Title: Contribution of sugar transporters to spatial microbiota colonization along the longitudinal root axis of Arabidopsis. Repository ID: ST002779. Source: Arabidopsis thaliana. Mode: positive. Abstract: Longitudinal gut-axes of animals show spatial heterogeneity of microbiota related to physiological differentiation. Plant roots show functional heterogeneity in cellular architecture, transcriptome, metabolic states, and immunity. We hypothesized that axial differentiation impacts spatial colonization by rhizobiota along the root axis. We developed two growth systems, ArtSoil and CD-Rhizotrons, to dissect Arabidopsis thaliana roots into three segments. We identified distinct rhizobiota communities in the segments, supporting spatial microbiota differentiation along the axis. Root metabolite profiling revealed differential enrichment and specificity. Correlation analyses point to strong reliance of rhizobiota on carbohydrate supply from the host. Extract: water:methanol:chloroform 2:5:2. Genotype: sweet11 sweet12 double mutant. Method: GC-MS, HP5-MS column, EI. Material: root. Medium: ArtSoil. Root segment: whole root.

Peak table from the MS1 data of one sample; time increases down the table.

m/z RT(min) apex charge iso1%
401.0 19.13 9.1e3 1 36
327.0 19.13 8.3e3 1 28
325.0 19.13 5.7e3 1 34
265.0 19.13 5.3e3 1 31
279.0 19.13 4.2e3 - -
399.0 19.13 3.8e3 - -
417.0 19.13 3.7e3 1 28
145.0 19.13 3.6e3 - -
577.2 19.13 3.1e3 1 58
489.0 19.13 3.1e3 1 46
403.0 19.13 2.9e3 1 28
475.0 19.13 2.9e3 1 46
193.0 19.13 2.8e3 - -
359.1 19.13 2.5e3 - -
503.1 19.13 2.3e4 1 51
369.1 19.13 1.1e4 1 35
505.2 19.13 8.5e3 1 33
339.0 19.13 4.2e3 - -
460.9 19.13 3.6e3 1 34
175.0 19.25 2.7e3 - -
204.1 19.26 1.1e4 - -
361.2 19.27 6.3e3 1 40
219.1 19.28 2.9e3 - -
371.3 19.33 1.0e4 1 30
203.0 19.33 2.6e3 - -
417.1 19.41 2.5e3 1 41
267.0 19.45 3.1e3 - -
361.1 19.46 5.7e3 1 39
295.1 19.51 4.4e3 1 33
246.1 19.51 2.1e4 1 24
232.1 19.51 1.8e4 1 24
221.1 19.51 8.2e3 - -
219.1 19.51 7.8e3 - -
128.0 19.51 7.1e3 - -
142.1 19.51 5.4e3 - -
258.1 19.51 4.2e3 - -
68.0 19.51 3.9e3 - -
283.1 19.51 3.5e3 - -
100.0 19.51 3.5e3 - -
214.1 19.51 3.4e3 - -
158.0 19.51 3.4e3 - -
116.0 19.51 3.2e3 - -
130.0 19.51 3.2e3 - -
220.0 19.51 3.1e3 - -
212.1 19.51 3.1e3 - -
156.0 19.51 2.7e3 - -
345.2 19.52 9.6e3 1 37
191.0 19.52 9.3e3 - -
373.2 19.52 7.3e3 - -
355.1 19.52 7.0e3 1 25
273.1 19.52 5.9e3 1 31
260.1 19.52 5.8e3 1 23
157.1 19.52 4.5e3 - -
70.0 19.52 4.1e3 - -
445.2 19.52 3.7e3 - -
374.2 19.52 3.4e3 - -
241.1 19.52 3.0e3 - -
359.1 19.52 2.8e3 1 33
369.1 19.52 2.8e3 - -
245.1 19.52 2.8e3 - -
102.0 19.52 2.7e3 - -
375.2 19.52 2.5e3 1 41
316.1 19.53 2.6e3 - -
117.0 19.58 8.8e3 1 14
132.0 19.58 4.6e3 - -
145.0 19.58 4.0e3 - -
397.3 19.59 6.2e3 1 38
204.1 19.67 1.1e4 - -
361.2 19.76 2.7e3 1 39
204.1 19.76 8.9e3 - -
227.1 19.76 4.2e3 - -
129.0 19.76 8.0e3 - -
177.0 19.96 1.3e4 1 20
175.0 19.96 1.1e4 1 19
113.0 19.96 1.1e4 - -
109.0 19.96 1.0e4 1 14
255.1 19.96 9.6e3 - -
318.1 19.96 9.5e3 - -
202.1 19.96 6.9e3 - -
181.0 19.96 6.8e3 - -
335.1 19.96 6.0e3 1 28
151.0 19.96 5.7e3 1 20
111.0 19.96 4.4e3 - -
377.1 19.96 4.0e3 - -
239.0 19.96 2.8e3 - -
140.0 19.96 2.6e3 - -
247.1 19.96 2.2e4 1 22
306.1 19.96 2.1e4 - -
232.1 19.96 2.0e4 - -
241.1 19.96 2.0e4 - -
293.1 19.96 1.9e4 1 28
190.1 19.96 1.9e4 - -
435.2 19.96 1.8e4 - -
69.0 19.96 1.7e4 - -
183.0 19.96 1.7e4 1 19
227.1 19.96 1.5e4 - -
101.0 19.96 1.5e4 - -
145.0 19.96 1.5e4 - -
307.1 19.96 1.4e4 1 27
317.1 19.96 1.4e4 - -
142.0 19.96 1.3e4 - -
199.1 19.96 1.2e4 1 22
163.0 19.96 1.2e4 1 20
292.1 19.96 1.2e4 - -
81.1 19.96 1.1e4 - -
173.0 19.96 1.1e4 - -
141.1 19.96 9.9e3 - -
303.1 19.96 9.8e3 - -
102.1 19.96 9.7e3 - -
89.0 19.96 9.7e3 - -
201.0 19.96 9.6e3 - -
115.0 19.96 9.6e3 - -
116.0 19.96 9.2e3 - -
153.0 19.96 8.2e3 - -
279.1 19.96 7.8e3 - -
156.0 19.96 7.8e3 - -
242.1 19.96 7.8e3 - -
161.0 19.96 7.5e3 - -
464.2 19.96 7.3e3 1 42
304.1 19.96 6.8e3 - -
463.2 19.96 6.8e3 - -
359.1 19.96 6.3e3 - -
139.0 19.96 6.3e3 - -
187.0 19.96 6.2e3 - -
373.2 19.96 5.7e3 - -
85.0 19.96 5.5e3 - -
234.1 19.96 5.3e3 - -
228.1 19.96 5.3e3 - -
374.2 19.96 5.2e3 1 41
277.1 19.96 5.2e3 - -
87.0 19.96 5.1e3 - -
256.1 19.96 5.1e3 - -
275.1 19.96 4.9e3 1 26
467.2 19.96 4.7e3 1 42
83.0 19.96 4.2e3 - -
278.1 19.96 3.5e3 - -
154.1 19.96 3.4e3 - -
235.0 19.96 3.3e3 1 26
88.0 19.96 3.3e3 - -
329.0 19.96 3.2e3 - -
280.1 19.96 3.1e3 - -
379.2 19.96 3.0e3 1 34
310.1 19.96 2.6e3 - -
481.2 19.96 2.6e3 1 45
174.0 19.96 2.5e3 - -
503.2 19.96 2.1e4 1 51
233.1 19.96 1.9e4 - -
369.1 19.96 1.6e4 1 41
267.0 19.96 1.4e4 1 26
265.0 19.96 1.1e4 1 30
401.0 19.96 1.1e4 1 39
289.1 19.96 8.8e3 - -
343.0 19.96 8.1e3 1 31
505.2 19.96 7.7e3 1 35
433.1 19.96 6.1e3 1 33
99.0 19.96 4.6e3 - -
167.0 19.96 4.5e3 - -
489.1 19.96 3.8e3 1 46
403.0 19.96 3.7e3 1 29
461.0 19.96 3.6e3 1 47
67.0 19.96 3.4e3 - -
114.0 19.96 3.3e3 - -
290.1 19.96 3.0e3 - -
182.0 19.96 2.8e3 - -
400.0 19.96 2.6e3 - -
535.0 19.96 2.6e3 1 40
415.0 19.97 1.2e4 1 41
327.0 19.97 9.2e3 1 33
325.0 19.97 7.1e3 - -
263.1 19.97 6.0e3 1 25
399.0 19.97 5.1e3 - -
339.0 19.97 4.2e3 - -
417.1 19.97 4.0e3 1 41
475.0 19.97 3.6e3 1 44
413.0 19.97 2.7e3 - -
197.0 19.98 2.0e4 1 16
270.1 19.98 7.3e3 - -
285.1 20.00 2.7e3 - -
284.1 20.00 7.3e3 - -
239.2 20.01 1.7e4 1 21
213.1 20.01 5.1e3 - -
83.1 20.01 4.1e3 - -
247.1 20.01 3.9e3 - -
111.1 20.01 3.8e3 - -
159.0 20.01 3.0e3 - -
297.2 20.01 2.5e3 1 32
201.1 20.02 7.5e3 - -
313.2 20.02 6.7e3 1 35
329.2 20.02 4.9e3 1 35
95.0 20.02 3.7e3 - -
97.0 20.02 3.6e3 - -
98.0 20.02 3.1e3 - -
70.0 20.02 2.5e3 - -
417.2 20.02 6.5e3 1 38
159.0 20.10 3.8e3 - -
70.1 20.10 3.1e3 - -
228.1 20.10 2.5e3 - -
313.2 20.10 8.9e3 1 26
329.2 20.10 7.1e3 1 33
111.1 20.10 6.5e3 - -
145.0 20.10 4.6e3 - -
231.1 20.10 3.3e3 - -
139.1 20.10 3.0e3 - -
84.0 20.10 3.0e3 - -
246.1 20.10 2.9e3 - -
201.1 20.11 1.0e4 1 22
129.0 20.11 9.5e3 - -
117.0 20.11 8.0e3 - -
71.1 20.11 5.8e3 - -
83.0 20.11 5.5e3 - -
213.1 20.11 4.9e3 1 26
143.0 20.11 4.5e3 - -
85.1 20.11 4.4e3 - -
132.0 20.11 4.3e3 - -
95.0 20.11 4.0e3 - -
247.1 20.11 3.8e3 - -
113.1 20.11 3.1e3 - -
109.0 20.11 3.0e3 - -
229.1 20.11 2.9e3 - -
81.0 20.11 2.8e3 - -
99.1 20.11 2.6e3 - -
173.0 20.11 2.6e3 - -
239.2 20.11 2.2e4 1 21
204.1 20.11 1.1e4 - -
97.1 20.11 4.5e3 - -
98.1 20.11 3.7e3 - -
112.1 20.11 3.4e3 - -
157.0 20.11 3.1e3 - -
156.0 20.11 3.0e3 - -
172.1 20.11 2.9e3 - -
297.2 20.11 2.5e3 1 32
185.1 20.11 5.6e3 1 21
469.3 20.11 2.7e3 - -
197.0 20.15 2.6e3 - -
221.0 20.33 5.9e3 1 23
295.1 20.33 3.0e3 1 32
356.1 20.44 3.6e3 1 34
399.3 20.46 3.2e3 1 34
314.1 20.51 2.8e3 - -
361.1 20.52 5.7e3 1 33
242.1 20.52 3.8e3 - -
348.2 20.54 6.3e3 1 38
355.1 20.54 4.7e3 - -
259.1 20.54 3.9e3 - -
83.1 20.57 5.3e3 - -
297.1 20.57 3.8e3 1 27
112.1 20.57 1.1e4 - -
97.0 20.57 4.0e3 - -
166.0 20.57 2.9e3 - -
82.0 20.57 2.5e3 - -
71.1 20.58 1.0e4 - -
70.1 20.58 9.4e3 - -
113.1 20.58 5.9e3 - -
98.0 20.58 4.5e3 - -
84.1 20.58 4.4e3 - -
143.1 20.58 4.3e3 - -
203.1 20.58 3.7e3 - -
139.1 20.58 3.3e3 - -
125.0 20.58 2.5e3 - -
191.0 20.58 1.3e4 - -
271.1 20.58 3.7e3 1 31
243.0 20.58 2.8e3 - -
361.2 20.58 2.3e4 1 35
333.1 20.66 4.3e3 - -
189.0 20.66 3.8e3 - -
319.1 20.66 3.8e3 1 34
245.1 20.66 3.8e3 - -
236.0 20.66 3.1e3 - -
175.0 20.66 2.7e3 - -
169.0 20.67 6.7e3 1 18
243.1 20.67 4.9e3 - -
143.0 20.67 3.0e3 - -
160.0 20.67 2.9e3 - -
231.0 20.67 2.8e3 - -
271.1 20.67 5.5e3 - -
494.3 20.67 4.5e3 1 50
451.2 20.67 3.3e3 1 44
305.1 20.67 3.3e3 - -
204.1 20.71 1.7e4 - -
117.0 20.71 1.3e4 1 14
129.0 20.71 8.5e3 - -
160.0 20.71 2.7e3 - -
361.2 20.72 1.5e4 1 34
425.4 20.72 9.0e3 1 34
132.0 20.72 7.6e3 - -
440.4 20.72 2.9e3 1 29
201.0 20.72 2.9e3 - -
145.1 20.72 6.5e3 - -
206.1 20.72 2.8e3 - -
341.0 20.74 2.2e4 1 31
267.0 20.74 1.2e4 - -
327.0 20.74 8.4e3 1 36
324.9 20.74 5.7e3 1 37
431.1 20.74 2.3e4 1 34
504.1 20.74 1.5e4 - -
369.1 20.74 1.4e4 1 38
505.1 20.74 1.0e4 1 38
415.0 20.74 9.5e3 1 36
401.0 20.74 8.8e3 1 36
265.0 20.74 6.3e3 1 30
279.0 20.74 4.8e3 - -
399.0 20.74 4.3e3 1 41
339.0 20.74 4.0e3 - -
268.0 20.74 3.9e3 - -
475.0 20.74 3.2e3 1 41
417.0 20.74 3.2e3 1 34
460.9 20.74 3.1e3 - -
489.1 20.74 3.0e3 1 49
269.0 20.74 3.0e3 - -
403.0 20.74 2.8e3 1 39
413.0 20.74 2.5e3 1 42
461.0 20.74 3.0e3 - -
204.1 20.85 1.5e4 - -
361.2 20.85 9.4e3 1 34
315.1 20.93 2.8e3 - -
169.0 20.93 6.4e3 1 18
243.1 20.93 4.1e3 1 23
361.2 20.94 1.8e4 1 31
196.0 20.94 4.2e3 - -
271.1 20.94 3.4e3 - -
361.1 21.00 1.1e4 1 30
271.1 21.00 2.8e3 - -
312.1 21.01 4.0e3 - -
204.1 21.04 1.1e4 - -
169.1 21.05 7.7e3 1 16
315.1 21.05 6.3e3 1 32
352.1 21.05 3.7e3 1 34
243.0 21.05 3.3e3 - -
197.0 21.05 2.6e3 - -
299.0 21.05 9.9e3 1 29
241.0 21.05 2.5e3 - -
221.1 21.10 5.6e3 - -
113.1 21.11 3.5e3 - -
145.0 21.11 5.1e3 - -
84.0 21.11 3.6e3 - -
132.0 21.11 3.4e3 - -
123.0 21.11 2.5e3 - -
267.2 21.12 2.4e4 1 21
201.1 21.12 1.2e4 1 19
341.2 21.12 9.4e3 1 27
111.1 21.12 7.7e3 - -
247.1 21.12 7.0e3 1 18
357.3 21.12 6.9e3 1 27
83.1 21.12 6.1e3 - -
213.1 21.12 5.7e3 1 23
98.1 21.12 4.6e3 - -
95.1 21.12 4.5e3 - -
159.1 21.12 4.3e3 1 17
143.0 21.12 3.7e3 1 17
70.1 21.12 3.6e3 - -
229.1 21.12 3.6e3 - -
139.0 21.12 3.3e3 - -
112.1 21.12 3.1e3 - -
157.0 21.12 2.7e3 - -
246.1 21.12 3.3e3 - -
109.1 21.12 3.0e3 - -
156.0 21.12 2.9e3 - -
82.0 21.12 2.8e3 - -
325.2 21.12 2.7e3 1 30
97.1 21.19 8.2e3 - -
143.0 21.19 5.0e3 - -
112.1 21.19 4.9e3 - -
84.0 21.19 4.0e3 - -
172.1 21.19 3.8e3 - -
215.1 21.19 3.3e3 - -
201.1 21.19 1.4e4 1 20
341.2 21.19 1.3e4 1 29
129.0 21.19 1.1e4 - -
357.3 21.19 9.9e3 1 33
117.0 21.19 8.9e3 - -
213.1 21.19 7.8e3 1 22
247.1 21.19 7.2e3 1 20
145.1 21.19 6.8e3 - -
159.0 21.19 6.4e3 1 20
98.0 21.19 6.1e3 - -
95.1 21.19 5.6e3 - -
169.1 21.19 5.5e3 - -
246.1 21.19 5.1e3 - -
113.1 21.19 5.0e3 - -
132.0 21.19 4.9e3 - -
70.1 21.19 4.8e3 - -
139.1 21.19 4.4e3 - -
109.1 21.19 4.0e3 - -
91.0 21.19 3.7e3 - -
228.1 21.19 3.6e3 - -
157.0 21.19 3.5e3 - -
173.0 21.19 3.3e3 - -
123.0 21.19 3.3e3 - -
170.0 21.19 3.2e3 - -
325.2 21.19 3.0e3 1 36
171.1 21.19 2.9e3 - -
266.2 21.19 2.9e3 - -
497.4 21.19 2.6e3 - -
83.1 21.20 8.1e3 - -
71.1 21.20 8.0e3 - -
85.1 21.20 6.3e3 - -
231.1 21.20 5.0e3 - -
229.1 21.20 4.7e3 - -
99.1 21.20 3.9e3 - -
82.0 21.20 3.6e3 - -
